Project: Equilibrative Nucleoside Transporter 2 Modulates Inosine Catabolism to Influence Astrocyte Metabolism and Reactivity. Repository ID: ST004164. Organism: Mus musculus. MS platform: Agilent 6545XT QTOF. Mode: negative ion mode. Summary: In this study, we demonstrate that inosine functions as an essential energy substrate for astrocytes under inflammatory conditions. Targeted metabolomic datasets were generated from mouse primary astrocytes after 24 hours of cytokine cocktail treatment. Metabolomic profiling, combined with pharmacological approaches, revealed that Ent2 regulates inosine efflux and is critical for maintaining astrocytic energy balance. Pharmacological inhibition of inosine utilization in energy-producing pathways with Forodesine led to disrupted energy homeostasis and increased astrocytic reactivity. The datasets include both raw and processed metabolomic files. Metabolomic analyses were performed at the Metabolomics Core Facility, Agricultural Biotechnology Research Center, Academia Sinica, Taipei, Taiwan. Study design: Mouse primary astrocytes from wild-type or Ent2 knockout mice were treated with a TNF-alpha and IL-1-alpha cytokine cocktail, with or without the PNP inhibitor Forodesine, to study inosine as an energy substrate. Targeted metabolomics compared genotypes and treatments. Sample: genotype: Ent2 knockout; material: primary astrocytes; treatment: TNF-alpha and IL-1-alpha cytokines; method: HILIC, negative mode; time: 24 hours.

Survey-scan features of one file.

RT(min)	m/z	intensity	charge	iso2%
7.80	111.0	9.4e2	-	-
7.86	85.0	7.1e2	-	-
7.92	194.9	1.4e3	-	-
7.95	85.0	7.1e2	-	-
7.97	234.0	6.6e2	-	-
8.08	234.0	6.7e2	-	-
8.13	295.0	5.0e2	-	-
8.16	85.0	7.4e2	-	-
8.17	87.0	1.3e3	-	-
8.21	116.9	6.0e2	-	-
8.27	234.0	5.5e2	-	-
8.37	234.0	5.7e2	-	-
8.38	85.0	8.2e2	-	-
8.41	234.0	6.2e2	-	-
8.41	120.0	4.5e2	-	-
8.46	435.1	1.4e3	-	-
8.58	156.9	4.8e2	-	-
8.59	136.9	1.7e3	-	-
8.64	173.0	6.9e3	-	-
8.65	683.3	1.4e3	1	-
8.68	154.9	5.2e3	-	-
8.70	79.0	8.8e2	-	-
8.72	234.0	6.0e2	-	-
8.75	197.0	1.4e3	-	-
8.77	79.0	9.6e2	-	-
8.80	155.9	6.3e2	-	-
8.81	175.0	5.5e2	-	-
8.85	79.0	9.2e2	-	-
8.89	477.7	5.0e2	-	-
8.90	79.0	9.2e2	-	-
8.99	79.0	8.9e2	-	-
9.00	197.0	1.4e3	-	-
9.02	79.0	9.1e2	-	-
9.03	234.0	6.6e2	-	-
9.07	85.0	6.2e2	-	-
9.09	197.0	1.2e3	-	-
9.09	478.1	4.3e2	-	-
9.14	234.0	6.0e2	-	-
9.15	174.0	7.0e2	-	-
9.20	79.0	1.1e3	-	-
9.20	85.0	6.4e2	-	-
9.23	197.0	1.3e3	-	-
9.27	79.0	8.6e2	-	-
9.30	234.0	5.4e2	-	-
9.37	79.0	9.1e2	-	-
9.39	197.0	1.2e3	-	-
9.40	234.0	6.0e2	-	-
9.43	79.0	1.1e3	-	-
9.45	120.0	4.4e2	-	-
9.47	85.0	5.2e2	-	-
9.50	234.0	5.6e2	-	-
9.55	79.0	8.9e2	-	-
9.57	83.0	4.1e2	-	-
9.60	234.0	5.1e2	-	-
9.61	119.0	2.7e3	-	-
9.65	478.1	5.1e2	-	-
9.66	79.0	9.3e2	-	-
9.70	234.0	6.9e2	-	-
9.70	66.0	4.6e2	-	-
9.79	120.0	4.1e2	-	-
9.80	95.0	2.2e3	-	-
9.81	255.2	4.2e2	-	-
9.84	79.0	1.0e3	-	-
9.94	234.0	6.4e2	-	-
9.97	79.0	7.9e2	-	-
10.02	197.0	1.3e3	-	-
10.06	79.0	9.4e2	-	-
10.07	176.9	8.5e2	-	-
10.07	234.0	6.4e2	-	-
10.09	120.0	5.0e2	-	-
10.13	79.0	7.9e2	-	-
10.14	478.1	4.6e2	-	-
10.15	234.0	7.0e2	-	-
10.17	79.0	8.4e2	-	-
10.24	79.0	8.2e2	-	-
10.24	66.0	4.1e2	-	-
10.25	120.0	4.2e2	-	-
10.31	234.0	6.1e2	-	-
10.34	79.0	7.7e2	-	-
10.41	197.0	1.3e3	-	-
10.45	120.0	4.4e2	-	-
10.46	396.9	4.6e2	-	-
10.47	79.0	8.1e2	-	-
10.48	179.0	4.6e2	-	-
10.54	232.9	1.6e3	-	-
10.54	199.0	5.0e2	-	-
10.59	463.1	4.8e2	-	-
10.66	79.0	6.0e2	-	-
10.68	120.0	4.6e2	-	-
10.72	79.0	6.7e2	-	-
10.77	120.0	4.7e2	-	-
10.83	463.1	4.7e2	-	-
10.84	77.0	1.0e4	-	-
10.84	79.0	8.5e2	-	-
10.89	257.0	5.5e2	-	-
10.91	197.0	1.4e3	-	-
10.93	234.0	7.6e2	-	-
10.95	120.0	4.5e2	-	-
10.98	272.9	4.8e2	-	-
11.03	234.0	7.0e2	-	-
